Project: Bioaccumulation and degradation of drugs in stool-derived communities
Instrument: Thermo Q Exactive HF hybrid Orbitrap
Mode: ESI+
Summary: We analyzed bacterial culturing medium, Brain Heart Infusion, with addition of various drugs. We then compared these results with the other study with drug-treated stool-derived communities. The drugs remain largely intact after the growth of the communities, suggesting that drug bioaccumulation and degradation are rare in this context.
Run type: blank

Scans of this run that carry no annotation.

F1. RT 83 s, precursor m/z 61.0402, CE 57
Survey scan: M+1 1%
#Ion m/z,Height
61.040,100

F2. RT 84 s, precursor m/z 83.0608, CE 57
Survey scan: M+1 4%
#Ion m/z,Height
51.643,11
55.055,20
83.061,100

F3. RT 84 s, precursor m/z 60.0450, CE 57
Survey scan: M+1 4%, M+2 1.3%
#Ion m/z,Height
60.045,100
60.081,2

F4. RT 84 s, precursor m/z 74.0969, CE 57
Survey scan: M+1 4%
#Ion m/z,Height
56.920,1
57.071,5
63.020,1
74.097,100

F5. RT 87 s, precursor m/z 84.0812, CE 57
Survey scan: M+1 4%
#Ion m/z,Height
53.507,32
54.858,29
56.050,54
62.762,37
84.081,100

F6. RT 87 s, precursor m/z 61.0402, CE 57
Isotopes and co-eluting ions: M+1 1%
#Ion m/z,Height
59.999,1
61.040,100
61.085,1

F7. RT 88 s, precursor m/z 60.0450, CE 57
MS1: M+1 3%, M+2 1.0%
#Ion m/z,Height
60.045,100
60.068,1
60.081,2

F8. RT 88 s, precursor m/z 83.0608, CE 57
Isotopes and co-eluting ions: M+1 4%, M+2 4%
#Ion m/z,Height
55.055,11
68.589,10
83.061,100

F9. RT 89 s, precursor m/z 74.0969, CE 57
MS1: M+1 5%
#Ion m/z,Height
57.070,5
63.087,1
74.097,100

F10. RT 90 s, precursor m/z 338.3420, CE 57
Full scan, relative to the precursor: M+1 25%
#Ion m/z,Height
55.055,23
57.070,21
69.070,26
71.086,16
81.070,10
83.086,22
93.070,12
95.086,13
97.102,22
100.076,10
111.117,10
303.306,15
321.317,22
338.341,100

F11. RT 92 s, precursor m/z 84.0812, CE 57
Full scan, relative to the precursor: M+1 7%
#Ion m/z,Height
50.871,37
56.050,100
80.680,38
84.081,83

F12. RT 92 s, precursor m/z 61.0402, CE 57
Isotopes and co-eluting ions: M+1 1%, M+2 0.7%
#Ion m/z,Height
61.040,100

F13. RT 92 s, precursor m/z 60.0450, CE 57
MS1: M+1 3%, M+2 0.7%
#Ion m/z,Height
60.045,100
60.064,15
60.081,2

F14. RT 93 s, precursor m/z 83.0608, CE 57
#Ion m/z,Height
55.055,27
75.557,12
83.061,100

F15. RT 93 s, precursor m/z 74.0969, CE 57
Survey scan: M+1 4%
#Ion m/z,Height
56.050,1
57.071,5
74.097,100

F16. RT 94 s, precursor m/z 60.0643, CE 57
#Ion m/z,Height
60.045,100
60.064,20

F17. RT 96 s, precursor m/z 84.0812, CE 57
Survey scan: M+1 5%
#Ion m/z,Height
56.050,83
84.081,100

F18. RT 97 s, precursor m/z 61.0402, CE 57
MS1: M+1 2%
#Ion m/z,Height
61.040,100

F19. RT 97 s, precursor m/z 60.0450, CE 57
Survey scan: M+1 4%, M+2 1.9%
#Ion m/z,Height
60.045,100
60.064,22

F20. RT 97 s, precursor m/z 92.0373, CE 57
#Ion m/z,Height
50.706,89
52.019,88
53.413,71
83.941,77
84.386,100

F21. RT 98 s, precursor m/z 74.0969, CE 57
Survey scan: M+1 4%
#Ion m/z,Height
51.895,1
56.050,1
57.070,3
61.015,1
74.097,100

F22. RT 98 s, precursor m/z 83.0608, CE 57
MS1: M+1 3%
#Ion m/z,Height
55.055,11
55.914,8
56.836,7
62.559,7
63.810,7
83.061,100

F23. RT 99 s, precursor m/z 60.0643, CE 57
#Ion m/z,Height
60.045,100
60.064,22

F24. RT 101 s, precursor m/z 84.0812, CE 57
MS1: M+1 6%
#Ion m/z,Height
56.050,39
84.081,100

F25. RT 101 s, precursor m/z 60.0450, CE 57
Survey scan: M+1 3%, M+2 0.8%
#Ion m/z,Height
60.045,100
60.064,23

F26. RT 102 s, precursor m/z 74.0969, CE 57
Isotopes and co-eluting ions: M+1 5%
#Ion m/z,Height
56.050,2
57.070,4
74.097,100

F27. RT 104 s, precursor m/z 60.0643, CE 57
#Ion m/z,Height
60.045,100
60.064,21
60.081,5

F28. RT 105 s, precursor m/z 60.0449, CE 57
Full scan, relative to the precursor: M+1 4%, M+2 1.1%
#Ion m/z,Height
60.045,100
60.064,22
60.081,6

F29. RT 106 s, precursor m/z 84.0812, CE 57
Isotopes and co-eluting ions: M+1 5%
#Ion m/z,Height
56.050,69
72.003,42
84.081,100

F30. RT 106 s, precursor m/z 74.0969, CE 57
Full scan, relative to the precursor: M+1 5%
#Ion m/z,Height
56.050,2
56.060,1
57.034,1
57.070,6
74.097,100

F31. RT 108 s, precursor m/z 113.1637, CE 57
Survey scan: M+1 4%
#Ion m/z,Height
64.104,2
66.116,7
68.130,2
69.138,40
113.164,100

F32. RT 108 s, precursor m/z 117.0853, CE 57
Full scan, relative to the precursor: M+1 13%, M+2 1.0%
#Ion m/z,Height
72.045,5
75.064,3
89.090,10
107.101,3
117.085,100

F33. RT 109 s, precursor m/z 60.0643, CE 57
#Ion m/z,Height
60.045,100
60.064,28

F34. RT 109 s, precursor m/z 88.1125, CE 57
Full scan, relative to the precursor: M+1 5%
#Ion m/z,Height
66.984,2
70.066,6
88.113,100

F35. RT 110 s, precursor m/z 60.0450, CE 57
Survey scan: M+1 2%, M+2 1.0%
#Ion m/z,Height
60.045,100
60.064,28

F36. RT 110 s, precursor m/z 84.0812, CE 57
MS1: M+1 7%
#Ion m/z,Height
52.675,44
54.269,43
56.050,57
84.081,100

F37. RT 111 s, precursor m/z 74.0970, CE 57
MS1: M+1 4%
#Ion m/z,Height
56.050,2
57.070,5
74.097,100

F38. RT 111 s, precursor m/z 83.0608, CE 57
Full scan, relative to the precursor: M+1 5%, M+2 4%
#Ion m/z,Height
53.922,7
55.055,9
60.049,7
83.061,100

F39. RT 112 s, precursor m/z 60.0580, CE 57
#Ion m/z,Height
60.045,100
60.058,14
60.064,39

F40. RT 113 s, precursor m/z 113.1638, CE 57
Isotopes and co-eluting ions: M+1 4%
#Ion m/z,Height
64.103,1
66.116,7
68.130,2
69.138,38
113.164,100

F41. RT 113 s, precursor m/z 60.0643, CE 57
#Ion m/z,Height
60.045,100
60.058,13
60.064,38

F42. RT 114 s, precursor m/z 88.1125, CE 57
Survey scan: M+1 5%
#Ion m/z,Height
60.082,3
70.066,6
82.961,2
88.113,100

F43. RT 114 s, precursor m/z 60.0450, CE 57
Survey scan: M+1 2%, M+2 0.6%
#Ion m/z,Height
60.045,100
60.058,16
60.064,50

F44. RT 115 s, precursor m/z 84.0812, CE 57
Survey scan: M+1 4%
#Ion m/z,Height
53.433,42
67.124,72
84.081,100

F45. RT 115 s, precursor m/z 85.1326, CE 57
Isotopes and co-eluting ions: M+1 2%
#Ion m/z,Height
51.074,100

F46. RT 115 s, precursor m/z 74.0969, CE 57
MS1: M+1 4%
#Ion m/z,Height
56.050,2
57.034,1
57.070,4
57.073,1
74.097,100

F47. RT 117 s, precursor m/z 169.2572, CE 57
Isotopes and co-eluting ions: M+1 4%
#Ion m/z,Height
66.116,24
68.130,29
85.133,100
169.257,3

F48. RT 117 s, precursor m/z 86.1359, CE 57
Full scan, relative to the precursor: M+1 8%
#Ion m/z,Height
66.116,3
67.113,13
67.119,88
68.130,2
69.133,100
86.136,38

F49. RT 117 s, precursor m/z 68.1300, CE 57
#Ion m/z,Height
66.116,100
68.130,2

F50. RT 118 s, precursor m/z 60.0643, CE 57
#Ion m/z,Height
60.045,100
60.058,21
60.064,68

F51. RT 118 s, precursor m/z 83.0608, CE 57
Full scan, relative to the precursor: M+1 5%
#Ion m/z,Height
55.055,14
78.364,7
79.470,7
83.061,100

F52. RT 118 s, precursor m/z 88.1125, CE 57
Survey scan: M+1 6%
#Ion m/z,Height
60.081,5
70.066,10
88.113,100

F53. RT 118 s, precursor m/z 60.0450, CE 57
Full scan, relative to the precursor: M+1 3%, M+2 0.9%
#Ion m/z,Height
53.904,1
60.045,100

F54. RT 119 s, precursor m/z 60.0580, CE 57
#Ion m/z,Height
60.045,100
60.058,25
60.064,80

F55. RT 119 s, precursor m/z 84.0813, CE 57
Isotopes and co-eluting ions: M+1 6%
#Ion m/z,Height
56.050,59
84.081,100

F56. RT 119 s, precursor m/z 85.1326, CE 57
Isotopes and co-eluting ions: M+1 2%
#Ion m/z,Height
66.116,96
68.130,100
85.133,42

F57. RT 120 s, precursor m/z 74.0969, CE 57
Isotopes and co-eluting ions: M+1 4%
#Ion m/z,Height
50.412,1
56.050,5
57.034,3
57.045,5
57.071,5
58.216,1
59.601,1
60.173,1
68.387,1
74.097,100

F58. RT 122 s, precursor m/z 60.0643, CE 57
#Ion m/z,Height
60.045,100
60.058,18
60.064,69

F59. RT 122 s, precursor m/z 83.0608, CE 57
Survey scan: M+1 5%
#Ion m/z,Height
54.225,11
55.055,16
70.751,11
83.061,100

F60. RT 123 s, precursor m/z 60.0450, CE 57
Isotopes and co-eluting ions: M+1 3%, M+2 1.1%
#Ion m/z,Height
60.045,100
60.059,23
60.064,79

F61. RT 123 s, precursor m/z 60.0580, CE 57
#Ion m/z,Height
60.045,100
60.058,22
60.064,75

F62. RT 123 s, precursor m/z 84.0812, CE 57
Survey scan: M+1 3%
#Ion m/z,Height
56.050,38
59.935,32
84.082,100

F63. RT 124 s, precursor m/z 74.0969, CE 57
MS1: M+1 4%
#Ion m/z,Height
56.050,5
57.034,1
57.070,7
63.782,1
74.097,100

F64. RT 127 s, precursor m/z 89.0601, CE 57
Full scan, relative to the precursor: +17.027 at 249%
#Ion m/z,Height
52.799,21
59.689,22
72.045,100

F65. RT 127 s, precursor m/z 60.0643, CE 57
#Ion m/z,Height
60.045,100
60.058,24
60.064,95

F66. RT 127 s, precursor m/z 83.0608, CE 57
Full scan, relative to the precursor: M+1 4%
#Ion m/z,Height
55.055,18
59.459,14
60.385,11
67.498,11
83.061,100

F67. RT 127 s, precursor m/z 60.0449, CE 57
#Ion m/z,Height
60.045,99
60.058,29
60.064,100

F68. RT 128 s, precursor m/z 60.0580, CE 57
#Ion m/z,Height
58.909,1
60.045,100
60.058,27
60.064,95

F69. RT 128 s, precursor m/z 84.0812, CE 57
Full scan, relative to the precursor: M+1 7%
#Ion m/z,Height
56.050,50
84.081,100

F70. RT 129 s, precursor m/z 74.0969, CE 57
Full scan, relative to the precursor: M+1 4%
#Ion m/z,Height
56.050,2
57.071,6
67.498,1
74.097,100

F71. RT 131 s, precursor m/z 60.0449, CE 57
#Ion m/z,Height
60.045,100
60.058,22
60.064,85

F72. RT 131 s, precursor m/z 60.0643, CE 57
#Ion m/z,Height
52.964,1
60.064,100

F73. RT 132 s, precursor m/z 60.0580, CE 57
#Ion m/z,Height
60.045,100
60.058,19
60.064,75

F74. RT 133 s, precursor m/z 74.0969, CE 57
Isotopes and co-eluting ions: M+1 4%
#Ion m/z,Height
56.050,2
57.070,10
57.249,1
71.605,1
74.097,100

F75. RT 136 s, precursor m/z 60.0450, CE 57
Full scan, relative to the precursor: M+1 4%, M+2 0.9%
#Ion m/z,Height
60.045,100
60.058,13
60.064,61

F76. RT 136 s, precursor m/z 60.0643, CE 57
#Ion m/z,Height
54.956,2
60.064,100

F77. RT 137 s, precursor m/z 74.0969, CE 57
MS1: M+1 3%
#Ion m/z,Height
56.050,2
57.070,13
58.315,1
74.097,100

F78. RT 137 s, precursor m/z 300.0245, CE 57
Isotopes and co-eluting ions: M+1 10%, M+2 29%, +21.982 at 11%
#Ion m/z,Height
90.904,37
121.083,17
133.084,29
134.090,100
135.096,33
136.106,13
137.112,18
146.091,16
147.098,37
148.105,15
238.002,16
256.013,13
281.992,27
300.026,75

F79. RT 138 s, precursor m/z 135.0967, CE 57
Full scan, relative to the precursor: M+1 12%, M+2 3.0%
#Ion m/z,Height
98.068,4
99.075,3
107.079,8
108.063,4
108.086,5
109.070,2
135.097,100

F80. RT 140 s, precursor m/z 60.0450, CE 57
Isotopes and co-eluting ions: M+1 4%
#Ion m/z,Height
50.226,2
60.045,100

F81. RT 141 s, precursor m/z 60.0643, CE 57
#Ion m/z,Height
51.910,2
54.198,3
56.825,2
60.064,100

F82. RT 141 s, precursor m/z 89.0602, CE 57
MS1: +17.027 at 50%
#Ion m/z,Height
58.887,24
66.844,22
67.534,24
72.045,100
74.130,22
82.247,26

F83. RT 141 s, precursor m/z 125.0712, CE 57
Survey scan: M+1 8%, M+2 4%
#Ion m/z,Height
84.045,71
125.071,100

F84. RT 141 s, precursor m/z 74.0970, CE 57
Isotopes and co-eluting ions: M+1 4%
#Ion m/z,Height
56.050,2
57.034,1
57.071,17
66.034,1
74.097,100

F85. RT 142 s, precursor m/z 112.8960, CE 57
#Ion m/z,Height
83.493,63
93.582,66
112.896,100

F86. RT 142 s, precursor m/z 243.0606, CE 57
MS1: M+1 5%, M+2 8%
#Ion m/z,Height
93.705,14
151.079,15
189.304,17
224.588,15
243.060,100

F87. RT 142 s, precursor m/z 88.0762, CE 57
#Ion m/z,Height
58.066,11
60.081,13
70.066,51
86.034,6
88.076,100

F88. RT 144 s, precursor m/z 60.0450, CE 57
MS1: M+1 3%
#Ion m/z,Height
60.045,100
60.058,14
60.064,53
60.081,8

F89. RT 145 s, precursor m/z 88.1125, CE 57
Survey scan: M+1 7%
#Ion m/z,Height
60.081,13
70.066,30
70.877,4
71.049,5
88.113,100

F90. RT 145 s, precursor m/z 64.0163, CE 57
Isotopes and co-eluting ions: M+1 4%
#Ion m/z,Height
60.237,100

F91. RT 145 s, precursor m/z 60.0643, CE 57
#Ion m/z,Height
60.045,100
60.058,15
60.064,56
60.081,9
